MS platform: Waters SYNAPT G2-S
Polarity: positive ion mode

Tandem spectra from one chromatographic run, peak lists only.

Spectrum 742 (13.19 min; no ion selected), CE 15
# very strong [> 50 %]
89.060, 550.628
# strong [15–50 %]
133.086, 177.112, 283.263, 309.279, 310.311, 311.295, 337.105, 365.136, 551.631
# medium [4–15 %]
87.044, 105.070, 117.091, 227.200, 281.051, 282.279, 413.267, 441.298, 495.266, 522.597, 551.502, 587.548, 603.534, 615.580, 643.528, 728.494, 767.600

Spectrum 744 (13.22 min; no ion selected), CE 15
# very strong [> 50 %]
89.060, 550.628
# strong [15–50 %]
133.086, 177.112, 283.263, 309.278, 310.310, 311.294, 337.104, 365.135, 551.632, 728.494
# medium [4–15 %]
87.044, 95.086, 105.070, 227.201, 282.279, 413.266, 441.297, 495.266, 522.597, 551.502, 603.534, 615.579, 643.527, 679.510, 767.601, 795.627

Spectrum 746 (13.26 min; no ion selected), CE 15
# very strong [> 50 %]
550.628
# strong [15–50 %]
89.060, 133.086, 177.112, 283.263, 309.279, 310.310, 311.294, 365.136, 551.632
# medium [4–15 %]
87.044, 95.086, 105.070, 117.091, 227.201, 281.051, 282.279, 337.104, 413.266, 441.298, 495.265, 522.597, 551.503, 603.534, 615.580, 643.526, 728.494, 767.601

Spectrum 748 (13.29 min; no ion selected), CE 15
# very strong [> 50 %]
550.628
# strong [15–50 %]
89.060, 133.086, 177.112, 283.263, 309.279, 310.310, 311.294, 365.136, 551.632
# medium [4–15 %]
65.137, 87.044, 95.086, 105.070, 117.091, 227.201, 281.052, 282.279, 337.104, 413.266, 441.298, 495.265, 522.597, 551.502, 603.534, 643.526, 728.495, 767.600

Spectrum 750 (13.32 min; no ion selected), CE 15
# very strong [> 50 %]
550.629
# strong [15–50 %]
89.060, 133.086, 177.112, 283.263, 309.279, 310.311, 311.294, 365.136, 551.632
# medium [4–15 %]
59.050, 60.103, 95.086, 105.070, 117.091, 227.201, 281.051, 282.279, 337.105, 413.266, 441.298, 495.266, 522.597, 551.502, 603.534, 643.527, 728.495, 767.601

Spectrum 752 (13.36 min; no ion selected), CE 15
# very strong [> 50 %]
550.628
# strong [15–50 %]
89.060, 133.086, 177.112, 283.263, 309.279, 310.311, 311.294, 551.632
# medium [4–15 %]
87.044, 95.086, 117.091, 227.200, 281.051, 282.279, 337.105, 365.136, 413.266, 425.325, 441.298, 495.265, 522.597, 551.503, 552.635, 603.533, 643.527, 728.494, 767.599

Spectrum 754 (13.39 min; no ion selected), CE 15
# very strong [> 50 %]
550.628
# strong [15–50 %]
89.060, 133.086, 177.112, 283.263, 309.279, 310.310, 311.294, 551.632
# medium [4–15 %]
87.044, 95.085, 117.091, 281.051, 282.279, 337.105, 355.070, 365.135, 413.266, 425.325, 441.298, 495.265, 522.596, 551.503, 552.635, 603.534, 643.527, 728.494, 767.600

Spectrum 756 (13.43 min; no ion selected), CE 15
# very strong [> 50 %]
550.629
# strong [15–50 %]
89.060, 133.086, 283.263, 309.279, 310.311, 311.295, 551.632
# medium [4–15 %]
64.476, 95.086, 117.091, 177.112, 281.051, 282.279, 355.070, 365.136, 425.326, 441.298, 453.357, 495.266, 522.597, 551.503, 552.635, 603.535, 643.527, 705.502, 728.493, 795.630

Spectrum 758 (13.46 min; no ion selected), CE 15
# very strong [> 50 %]
550.628
# strong [15–50 %]
89.060, 133.086, 283.263, 309.279, 310.311, 311.294, 551.631
# medium [4–15 %]
87.044, 95.086, 117.091, 177.112, 281.051, 282.279, 355.070, 365.135, 425.325, 441.297, 453.356, 495.266, 522.597, 551.503, 552.635, 603.534, 643.527, 705.501, 728.493, 795.630

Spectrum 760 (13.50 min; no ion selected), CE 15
# very strong [> 50 %]
550.628
# strong [15–50 %]
89.060, 133.086, 283.263, 309.279, 311.294, 551.632
# medium [4–15 %]
95.086, 117.091, 177.112, 281.051, 282.279, 310.310, 355.070, 365.137, 441.297, 453.356, 495.266, 522.598, 551.503, 552.635, 603.535, 643.527, 647.458, 705.501, 709.380, 728.494, 795.631

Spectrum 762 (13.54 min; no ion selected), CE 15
# very strong [> 50 %]
550.628
# strong [15–50 %]
89.060, 133.086, 283.263, 309.279, 311.294, 551.632, 647.459, 709.380
# medium [4–15 %]
95.086, 117.091, 177.112, 281.051, 282.279, 310.310, 355.070, 441.296, 453.356, 495.266, 522.597, 551.503, 552.635, 603.535, 648.462, 705.502, 710.384, 711.380, 728.494

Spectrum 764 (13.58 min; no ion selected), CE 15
# very strong [> 50 %]
550.629
# strong [15–50 %]
89.060, 133.086, 283.263, 309.279, 311.295, 551.632, 647.458, 709.381
# medium [4–15 %]
95.086, 117.091, 177.112, 281.051, 282.279, 310.311, 355.070, 441.296, 453.357, 495.266, 522.597, 551.503, 552.635, 603.535, 643.526, 648.462, 705.501, 711.380, 728.494

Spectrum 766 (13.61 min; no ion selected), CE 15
# very strong [> 50 %]
550.628
# strong [15–50 %]
89.060, 133.086, 283.263, 309.279, 311.294, 551.632
# medium [4–15 %]
95.086, 117.091, 177.112, 281.051, 282.279, 310.310, 327.078, 355.070, 425.326, 453.357, 495.266, 522.597, 551.503, 552.635, 578.660, 603.535, 643.527, 647.459, 705.500, 709.380, 728.493

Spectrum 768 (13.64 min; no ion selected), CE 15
# very strong [> 50 %]
550.628
# strong [15–50 %]
89.060, 133.086, 283.263, 309.279, 310.310, 311.294, 551.632
# medium [4–15 %]
95.086, 109.101, 117.091, 177.112, 281.051, 282.279, 327.078, 355.070, 425.326, 453.357, 495.266, 522.596, 551.328, 551.503, 552.635, 578.660, 603.534, 643.527, 705.501, 728.493

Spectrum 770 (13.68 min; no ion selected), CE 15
# very strong [> 50 %]
550.628
# strong [15–50 %]
89.060, 133.086, 283.263, 311.294, 551.632
# medium [4–15 %]
95.086, 177.112, 281.051, 282.279, 309.279, 310.310, 327.078, 355.070, 425.326, 441.297, 453.356, 495.266, 522.597, 551.328, 551.503, 552.635, 578.659, 603.534, 643.527, 705.502, 728.493, 795.629

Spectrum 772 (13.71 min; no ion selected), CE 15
# very strong [> 50 %]
550.628
# strong [15–50 %]
89.060, 283.263, 309.280, 310.310, 311.294, 551.632
# medium [4–15 %]
95.086, 121.101, 133.086, 177.112, 281.051, 282.279, 312.297, 327.078, 355.070, 425.326, 453.357, 495.266, 522.596, 551.329, 551.503, 552.635, 578.660, 603.534, 643.527, 705.501, 728.493

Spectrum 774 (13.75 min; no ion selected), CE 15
# very strong [> 50 %]
550.629
# strong [15–50 %]
283.263, 310.310, 311.294, 551.632
# medium [4–15 %]
89.060, 95.086, 109.101, 133.086, 163.926, 177.112, 281.051, 282.279, 309.279, 327.078, 355.070, 425.326, 441.297, 453.357, 495.266, 522.597, 551.328, 551.503, 552.635, 603.535, 643.527, 705.501, 728.493

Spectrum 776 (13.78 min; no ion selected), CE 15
# very strong [> 50 %]
550.628
# strong [15–50 %]
283.263, 310.310, 311.294, 551.631
# medium [4–15 %]
70.698, 72.518, 75.057, 77.700, 78.834, 87.503, 89.060, 95.024, 109.793, 117.092, 121.338, 133.086, 281.051, 282.279, 309.279, 355.070, 495.265, 522.597, 551.503, 552.635, 603.535, 643.527, 705.500

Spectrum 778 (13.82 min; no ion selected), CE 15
# very strong [> 50 %]
550.628
# strong [15–50 %]
283.263, 310.310, 311.294, 355.070, 551.632
# medium [4–15 %]
75.266, 83.086, 84.547, 84.588, 89.059, 95.086, 111.772, 132.091, 133.086, 281.051, 282.279, 309.279, 327.078, 425.326, 453.356, 495.266, 522.597, 551.503, 552.635, 603.534, 643.526, 705.501

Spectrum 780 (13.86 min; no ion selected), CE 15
# very strong [> 50 %]
550.628
# strong [15–50 %]
283.263, 310.310, 311.294, 551.632
# medium [4–15 %]
89.060, 95.086, 133.086, 281.051, 282.279, 309.279, 327.078, 355.070, 425.326, 453.357, 467.373, 495.266, 522.597, 551.329, 551.503, 552.635, 603.534, 643.528, 663.454, 705.501, 706.504, 728.493, 745.595

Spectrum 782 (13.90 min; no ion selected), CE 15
# very strong [> 50 %]
550.628
# strong [15–50 %]
283.263, 310.310, 311.294, 551.632
# medium [4–15 %]
89.060, 95.086, 109.101, 133.086, 281.051, 282.279, 309.279, 327.078, 355.070, 425.326, 453.357, 467.373, 495.265, 522.597, 551.328, 551.503, 552.636, 603.534, 643.527, 705.501, 706.504, 745.594, 795.629

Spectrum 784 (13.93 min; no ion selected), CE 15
# very strong [> 50 %]
550.628
# strong [15–50 %]
283.263, 310.310, 311.294, 551.632
# medium [4–15 %]
89.060, 95.086, 109.101, 133.086, 281.051, 282.279, 309.279, 327.078, 355.070, 425.326, 453.357, 467.373, 495.266, 522.597, 551.328, 551.503, 552.635, 603.535, 643.527, 663.454, 705.502, 706.504, 795.629

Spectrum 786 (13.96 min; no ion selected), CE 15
# very strong [> 50 %]
550.629
# strong [15–50 %]
283.263, 310.310, 311.295, 551.632
# medium [4–15 %]
89.060, 95.086, 133.086, 281.051, 282.279, 309.279, 327.078, 355.070, 425.326, 453.357, 467.373, 495.266, 522.597, 523.600, 551.328, 551.503, 552.635, 603.535, 607.391, 663.454, 705.501, 706.505, 910.663

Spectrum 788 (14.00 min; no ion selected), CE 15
# very strong [> 50 %]
550.628
# strong [15–50 %]
283.263, 310.310, 311.294, 551.632
# medium [4–15 %]
89.060, 95.086, 109.101, 133.086, 281.051, 282.279, 309.279, 327.078, 355.070, 425.326, 453.357, 467.373, 495.266, 522.597, 523.601, 551.328, 551.503, 552.635, 603.534, 607.391, 663.454, 705.500, 910.662

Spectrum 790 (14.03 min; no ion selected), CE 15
# very strong [> 50 %]
550.629
# strong [15–50 %]
283.263, 310.311, 311.295, 551.632
# medium [4–15 %]
89.060, 95.086, 133.086, 281.051, 282.279, 309.279, 327.078, 355.070, 425.326, 439.203, 453.356, 467.373, 495.266, 522.597, 523.601, 551.329, 551.503, 552.636, 603.535, 607.391, 663.453, 705.501, 910.662

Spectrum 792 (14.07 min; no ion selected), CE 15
# very strong [> 50 %]
550.629
# strong [15–50 %]
283.263, 310.310, 311.295, 551.632
# medium [4–15 %]
89.060, 95.085, 97.102, 99.119, 109.101, 133.086, 281.051, 282.279, 309.279, 327.078, 355.070, 425.326, 453.358, 467.373, 495.266, 522.597, 523.601, 551.328, 551.503, 552.635, 603.534, 705.501, 910.662

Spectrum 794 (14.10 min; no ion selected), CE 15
# very strong [> 50 %]
550.628
# strong [15–50 %]
283.263, 310.310, 311.294, 551.632
# medium [4–15 %]
89.060, 95.086, 109.101, 133.086, 281.051, 282.279, 309.279, 327.078, 355.070, 453.357, 467.373, 495.266, 522.597, 523.600, 551.328, 551.503, 552.635, 579.534, 603.534, 663.453, 705.500, 706.505, 910.662

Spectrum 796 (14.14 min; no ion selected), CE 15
# very strong [> 50 %]
550.628
# strong [15–50 %]
283.263, 310.310, 311.295, 551.632
# medium [4–15 %]
89.060, 95.086, 109.101, 133.086, 281.051, 282.279, 309.279, 327.078, 355.070, 383.316, 453.357, 467.373, 495.266, 522.597, 523.600, 551.328, 551.502, 552.635, 603.534, 607.391, 663.454, 705.501, 910.661

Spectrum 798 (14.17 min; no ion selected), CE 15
# very strong [> 50 %]
550.629
# strong [15–50 %]
283.264, 310.311, 311.295, 551.632
# medium [4–15 %]
89.060, 95.086, 133.086, 281.051, 282.279, 309.279, 327.078, 355.070, 383.315, 439.203, 453.357, 467.373, 495.266, 522.597, 523.600, 551.328, 551.503, 552.635, 603.535, 607.392, 663.453, 705.501, 910.662

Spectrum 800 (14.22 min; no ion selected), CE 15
# very strong [> 50 %]
550.628
# strong [15–50 %]
283.263, 311.295, 551.632
# medium [4–15 %]
89.060, 95.086, 109.101, 133.086, 281.051, 282.279, 309.279, 310.310, 327.078, 355.070, 383.316, 453.357, 467.374, 495.266, 522.597, 551.329, 551.503, 552.636, 579.534, 603.534, 607.391, 663.453, 705.501, 910.663

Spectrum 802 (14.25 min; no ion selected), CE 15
# very strong [> 50 %]
550.629
# strong [15–50 %]
283.263, 311.295, 551.632, 647.459
# medium [4–15 %]
89.060, 95.086, 133.086, 281.051, 282.279, 309.279, 310.311, 327.078, 355.070, 383.316, 453.357, 467.373, 495.266, 522.597, 551.328, 551.503, 552.635, 603.534, 607.391, 648.462, 705.500, 709.381, 910.662

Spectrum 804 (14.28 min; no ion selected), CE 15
# very strong [> 50 %]
550.629
# strong [15–50 %]
283.263, 311.295, 551.632, 647.459
# medium [4–15 %]
89.060, 95.086, 133.086, 281.051, 282.279, 309.279, 310.311, 327.078, 355.070, 383.316, 453.357, 467.374, 495.266, 551.329, 551.503, 552.635, 579.534, 603.535, 648.463, 663.454, 705.501, 709.381, 910.663

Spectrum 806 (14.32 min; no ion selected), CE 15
# very strong [> 50 %]
550.629
# strong [15–50 %]
311.295, 551.632
# medium [4–15 %]
89.060, 95.086, 109.101, 133.086, 281.051, 282.280, 283.263, 309.279, 310.311, 327.078, 341.018, 355.070, 383.315, 429.089, 453.357, 467.374, 495.266, 551.328, 551.503, 552.635, 603.534, 607.391, 663.454, 705.501, 910.662

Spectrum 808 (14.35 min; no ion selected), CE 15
# very strong [> 50 %]
550.628
# strong [15–50 %]
355.070, 551.632
# medium [4–15 %]
89.060, 95.086, 133.086, 221.084, 281.051, 282.279, 283.263, 309.279, 310.311, 311.294, 327.078, 341.018, 356.070, 383.315, 429.089, 453.357, 495.266, 551.328, 551.503, 552.635, 603.534, 607.391, 663.453, 705.500, 910.661

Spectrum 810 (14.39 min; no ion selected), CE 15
# very strong [> 50 %]
550.628
# strong [15–50 %]
283.263, 310.310, 311.295, 355.070, 551.632
# medium [4–15 %]
89.060, 95.086, 133.086, 221.084, 281.051, 282.279, 309.279, 327.078, 341.018, 356.070, 383.315, 429.088, 495.266, 551.329, 551.503, 552.635, 579.533, 603.534, 607.391, 663.453, 705.501, 910.663

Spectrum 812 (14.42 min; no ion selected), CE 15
# very strong [> 50 %]
550.628
# strong [15–50 %]
89.060, 281.051, 283.263, 309.278, 310.310, 311.294, 341.018, 355.070, 429.089, 495.266, 551.631
# medium [4–15 %]
95.086, 109.101, 133.086, 221.084, 282.279, 327.078, 356.070, 383.315, 430.089, 551.328, 551.503, 603.534, 607.391, 663.453, 705.500, 910.661

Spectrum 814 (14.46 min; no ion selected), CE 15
# very strong [> 50 %]
355.070, 550.628
# strong [15–50 %]
89.060, 95.086, 133.086, 221.084, 281.051, 282.279, 283.263, 309.279, 310.310, 311.294, 341.018, 356.071, 383.316, 429.089, 430.089, 495.266, 551.503, 551.632, 603.533, 705.501, 906.259, 910.662
# medium [4–15 %]
109.101, 579.534, 907.260, 908.260

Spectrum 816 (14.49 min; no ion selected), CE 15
# very strong [> 50 %]
355.070, 550.629
# strong [15–50 %]
89.060, 95.086, 109.101, 133.086, 221.084, 281.051, 282.279, 283.263, 309.279, 310.310, 311.294, 341.018, 356.070, 383.316, 429.089, 430.089, 495.266, 551.503, 551.632, 603.535, 705.501, 906.260, 910.662
# medium [4–15 %]
453.357, 579.534, 911.664

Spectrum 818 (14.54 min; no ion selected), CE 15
# very strong [> 50 %]
283.263, 310.310, 355.070, 550.628
# strong [15–50 %]
89.060, 95.086, 109.101, 133.086, 221.084, 281.051, 282.279, 309.279, 311.294, 341.018, 356.071, 383.315, 429.088, 430.089, 453.356, 467.373, 551.503, 551.632, 579.535, 603.534, 705.501, 910.662, 911.665, 928.669

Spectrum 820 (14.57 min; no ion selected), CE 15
# very strong [> 50 %]
283.263, 310.310, 355.070, 550.628
# strong [15–50 %]
89.060, 95.086, 109.101, 133.086, 221.084, 281.051, 282.279, 309.279, 311.294, 341.018, 356.071, 383.316, 429.089, 453.357, 467.373, 551.503, 551.631, 577.519, 579.534, 603.534, 705.501, 910.663, 911.664, 928.668

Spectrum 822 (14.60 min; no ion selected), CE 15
# very strong [> 50 %]
283.263, 311.294, 355.070, 550.628
# strong [15–50 %]
89.060, 95.086, 109.101, 133.086, 221.084, 281.051, 282.279, 309.279, 310.310, 341.018, 356.071, 383.316, 429.089, 430.089, 467.373, 551.502, 551.631, 577.518, 579.535, 603.535, 705.501, 910.662, 911.665, 928.669

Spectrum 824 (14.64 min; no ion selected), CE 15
# very strong [> 50 %]
283.263, 355.070, 429.089, 550.629
# strong [15–50 %]
89.060, 95.086, 109.101, 133.086, 221.084, 281.051, 282.279, 309.279, 310.311, 311.295, 341.018, 356.071, 383.315, 430.089, 467.373, 551.504, 551.632, 577.519, 579.534, 603.535, 705.501, 910.662, 911.666, 928.670

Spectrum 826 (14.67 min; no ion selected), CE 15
# very strong [> 50 %]
283.263, 355.070, 429.089, 550.629
# strong [15–50 %]
81.070, 89.060, 95.086, 109.101, 133.086, 221.084, 281.051, 282.279, 309.279, 310.311, 311.295, 341.018, 356.071, 383.316, 430.090, 551.503, 551.632, 577.519, 579.535, 603.534, 705.501, 910.661, 911.664, 928.669

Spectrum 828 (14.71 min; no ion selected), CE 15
# very strong [> 50 %]
283.263, 310.310, 311.294, 355.070, 550.628
# strong [15–50 %]
81.070, 89.060, 95.086, 109.101, 133.086, 221.084, 281.051, 282.279, 309.279, 341.018, 383.315, 429.089, 467.373, 551.503, 551.632, 577.518, 579.533, 603.535, 705.500, 910.663, 911.664, 927.663, 928.669

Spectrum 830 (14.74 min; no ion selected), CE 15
# very strong [> 50 %]
283.263, 310.310, 550.629
# strong [15–50 %]
81.070, 89.060, 95.086, 109.101, 133.086, 221.084, 281.051, 282.279, 309.279, 311.294, 341.018, 355.070, 383.316, 429.089, 467.373, 523.472, 551.503, 551.632, 577.518, 603.535, 705.502, 910.663, 911.666, 927.662, 928.669

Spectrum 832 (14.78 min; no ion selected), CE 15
# very strong [> 50 %]
283.263, 550.628
# strong [15–50 %]
81.070, 89.060, 95.086, 109.101, 133.086, 221.084, 281.051, 309.279, 310.310, 311.294, 341.018, 355.070, 383.316, 411.347, 429.089, 439.378, 467.373, 467.409, 551.503, 551.632, 577.518, 603.534, 705.501, 910.662, 911.664, 928.669

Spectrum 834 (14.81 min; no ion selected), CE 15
# very strong [> 50 %]
283.263, 355.070, 550.628
# strong [15–50 %]
89.060, 95.086, 109.101, 133.086, 221.084, 281.051, 309.279, 310.310, 311.295, 341.018, 383.316, 411.346, 429.089, 439.378, 467.409, 523.471, 551.503, 551.632, 577.518, 603.534, 705.500, 910.662, 911.664, 927.661, 928.670

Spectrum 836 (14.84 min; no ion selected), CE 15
# very strong [> 50 %]
281.051, 283.263, 311.294, 355.070, 429.089, 550.628
# strong [15–50 %]
89.060, 95.086, 109.101, 133.086, 221.084, 309.279, 310.310, 341.018, 356.070, 383.316, 411.347, 430.089, 467.409, 523.472, 551.503, 551.632, 603.535, 705.501, 878.816, 910.662, 911.664, 928.669

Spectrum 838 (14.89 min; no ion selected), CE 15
# very strong [> 50 %]
281.051, 283.263, 341.018, 355.070, 429.089, 550.628
# strong [15–50 %]
89.060, 95.086, 133.086, 221.084, 282.052, 309.279, 310.311, 311.294, 356.070, 411.346, 430.089, 431.087, 503.107, 551.503, 551.632, 878.817, 904.832, 910.663, 911.665, 980.278, 981.280, 982.278

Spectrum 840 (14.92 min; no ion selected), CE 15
# very strong [> 50 %]
281.051, 283.263, 355.070, 429.089, 550.628
# strong [15–50 %]
89.060, 95.086, 133.086, 221.084, 282.052, 309.279, 310.310, 311.294, 341.018, 356.071, 411.347, 430.089, 503.108, 551.503, 551.632, 878.817, 885.715, 904.833, 905.835, 910.661, 980.279, 981.279, 982.278

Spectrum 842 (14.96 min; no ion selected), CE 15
# very strong [> 50 %]
281.051, 283.263, 311.294, 341.018, 355.070, 429.089, 550.628, 904.833
# strong [15–50 %]
89.060, 95.086, 133.086, 221.084, 282.052, 309.279, 310.310, 356.070, 411.347, 430.089, 551.503, 551.631, 878.816, 905.835, 910.662, 911.665, 930.848, 980.278, 981.279, 982.277
